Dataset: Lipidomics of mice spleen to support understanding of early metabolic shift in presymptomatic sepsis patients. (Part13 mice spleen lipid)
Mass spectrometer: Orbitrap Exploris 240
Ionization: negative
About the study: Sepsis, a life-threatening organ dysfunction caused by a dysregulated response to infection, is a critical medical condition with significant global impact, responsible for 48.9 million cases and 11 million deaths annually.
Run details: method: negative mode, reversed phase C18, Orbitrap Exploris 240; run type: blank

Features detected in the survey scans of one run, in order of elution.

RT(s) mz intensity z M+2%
433 687.774 3.4e4 - -
433 515.115 2.7e4 - -
433 255.770 2.5e4 - -
433 306.859 2.2e4 - -
434 448.832 2.6e4 - -
434 495.845 2.7e4 - -
434 525.866 2.6e4 - -
435 432.857 2.6e4 - -
435 211.949 2.4e4 - -
435 250.980 2.1e4 - -
436 238.871 2.9e4 - -
436 696.793 2.8e4 - -
436 564.829 2.3e4 - -
436 588.820 4.2e4 - -
436 622.856 3.0e4 - -
436 790.783 2.8e4 - -
436 391.872 2.4e4 - -
436 302.899 2.3e4 - -
438 201.822 3.0e4 - -
438 307.935 2.3e4 - -
438 504.804 2.2e4 - -
438 324.942 2.2e4 - -
438 644.788 3.2e4 - -
438 712.774 2.9e4 - -
438 634.822 2.5e4 - -
438 619.223 2.2e4 - -
438 233.155 2.1e4 - -
439 238.932 2.5e4 - -
439 517.113 2.1e4 - -
439 285.853 2.1e4 - -
440 343.910 2.8e4 - -
440 299.919 2.5e4 - -
440 216.780 2.3e4 - -
440 297.004 2.3e4 - -
440 436.816 2.2e4 - -
441 522.828 2.1e4 - -
442 519.850 2.2e4 - -
442 501.859 3.8e4 - -
442 660.825 3.7e4 - -
442 247.840 2.2e4 - -
443 304.902 2.5e4 - -
444 362.940 3.3e4 - -
444 320.875 2.8e4 - -
445 514.833 3.3e4 - -
446 201.071 5.2e4 - -
447 230.766 3.6e4 - -
447 248.849 2.4e4 - -
448 202.940 2.6e4 - -
448 318.937 2.4e4 - -
448 541.840 2.3e4 - -
450 212.929 2.8e4 - -
450 550.798 2.7e4 - -
451 309.174 2.4e4 - -
452 634.822 3.0e4 - -
452 267.847 2.8e4 - -
452 279.894 2.7e4 - -
452 233.155 2.3e4 - -
452 379.935 2.2e4 - -
452 258.952 2.1e4 - -
452 227.795 3.7e4 - -
452 389.892 3.2e4 - -
452 208.936 2.5e4 - -
452 218.982 2.4e4 - -
452 616.840 2.3e4 - -
453 912.031 3.6e4 1 -
453 574.177 2.7e4 - -
453 381.858 2.3e4 - -
453 336.931 2.2e4 - -
453 448.099 2.1e4 - -
453 562.817 2.1e4 - -
454 914.029 4.5e4 - -
454 257.956 3.0e4 - -
454 722.795 3.4e4 - -
454 905.133 2.9e4 - -
454 212.946 2.5e4 - -
454 506.133 2.3e4 - -
454 448.831 2.1e4 - -
455 313.856 2.9e4 - -
455 353.200 2.3e4 - -
456 915.029 2.9e4 - -
456 362.939 2.4e4 - -
456 316.948 4.3e4 - -
456 221.850 2.4e4 - -
456 298.156 2.4e4 - -
457 312.857 3.2e4 - -
457 473.852 3.1e4 - -
457 495.845 2.7e4 - -
457 420.068 2.4e4 - -
458 212.911 4.3e4 - -
458 482.811 2.3e4 - -
458 608.193 4.2e4 - -
458 391.887 2.9e4 - -
458 273.918 2.7e4 - -
458 379.156 2.6e4 - -
458 223.899 2.4e4 - -
458 508.816 2.3e4 - -
458 608.331 2.3e4 - -
458 323.997 2.2e4 - -
458 362.922 2.1e4 - -
459 505.137 2.8e4 - -
459 687.774 2.6e4 - -
459 560.886 2.2e4 - -
460 492.831 3.0e4 - -
460 452.845 2.4e4 - -
460 441.892 2.3e4 - -
460 253.772 2.3e4 - -
460 265.887 2.3e4 - -
460 213.871 2.3e4 - -
462 359.871 2.6e4 - -
462 702.808 2.1e4 - -
462 280.905 2.7e4 - -
462 246.853 2.4e4 - -
462 326.904 2.3e4 - -
462 238.932 2.1e4 - -
463 436.877 2.8e4 - -
464 359.973 2.9e4 - -
464 362.941 2.9e4 - -
464 626.253 2.8e4 - -
464 354.913 2.6e4 - -
464 248.849 2.3e4 - -
464 690.777 2.1e4 - -
464 302.899 2.5e4 - -
464 318.937 2.1e4 - -
465 586.820 5.1e4 - -
465 309.174 3.0e4 - -
465 473.852 2.7e4 - -
465 305.216 2.2e4 - -
466 258.916 2.1e4 - -
467 528.864 2.8e4 - -
467 462.879 2.2e4 - -
468 628.806 3.4e4 - -
468 216.937 2.3e4 - -
468 208.936 2.1e4 - -
469 306.909 2.4e4 - -
470 526.849 2.5e4 - -
470 246.965 2.3e4 - -
470 223.848 2.1e4 - -
470 323.900 2.9e4 - -
471 305.900 2.3e4 - -
471 201.822 2.3e4 - -
472 644.787 3.3e4 - -
473 324.882 2.8e4 - -
473 574.177 2.2e4 - -
474 214.783 2.9e4 - -
474 550.798 2.5e4 - -
474 361.889 2.9e4 - -
474 304.939 2.1e4 - -
474 429.877 2.1e4 - -
475 395.908 3.5e4 - -
475 436.877 3.3e4 - -
475 244.849 2.2e4 - -
475 381.858 2.1e4 - -
476 211.831 2.7e4 - -
476 522.195 2.5e4 - -
476 248.849 2.3e4 - -
476 272.959 2.7e4 - -
476 712.838 2.5e4 - -
478 562.816 2.2e4 - -
478 517.112 2.5e4 - -
479 541.840 2.4e4 - -
480 327.921 3.5e4 - -
480 712.775 3.1e4 - -
480 514.834 2.2e4 - -
480 250.980 2.2e4 - -
481 460.875 2.5e4 - -
482 492.898 3.1e4 - -
482 628.806 3.0e4 - -
482 696.794 2.7e4 - -
482 465.247 2.5e4 - -
482 306.909 2.2e4 - -
482 622.856 3.4e4 - -
482 722.795 3.2e4 - -
482 1068.070 3.1e4 - -
482 326.904 2.3e4 - -
482 254.917 2.3e4 - -
482 273.918 2.1e4 - -
483 774.808 3.3e4 - -
483 328.904 3.0e4 - -
484 513.169 2.2e4 - -
484 324.882 3.0e4 - -
486 290.934 3.9e4 - -
486 216.781 2.7e4 - -
486 306.919 3.3e4 - -
486 515.115 3.2e4 - -
486 343.910 3.0e4 - -
486 525.866 2.5e4 - -
486 201.941 2.5e4 - -
486 530.867 2.2e4 - -
487 1044.119 3.8e4 - -
487 454.134 3.3e4 - -
487 320.875 2.9e4 - -
487 313.856 2.4e4 - -
487 208.936 2.3e4 - -
487 432.857 2.2e4 - -
488 359.973 3.5e4 - -
488 273.918 3.3e4 - -
488 233.914 2.5e4 - -
488 309.895 2.4e4 - -
488 610.189 2.2e4 - -
488 576.802 3.7e4 - -
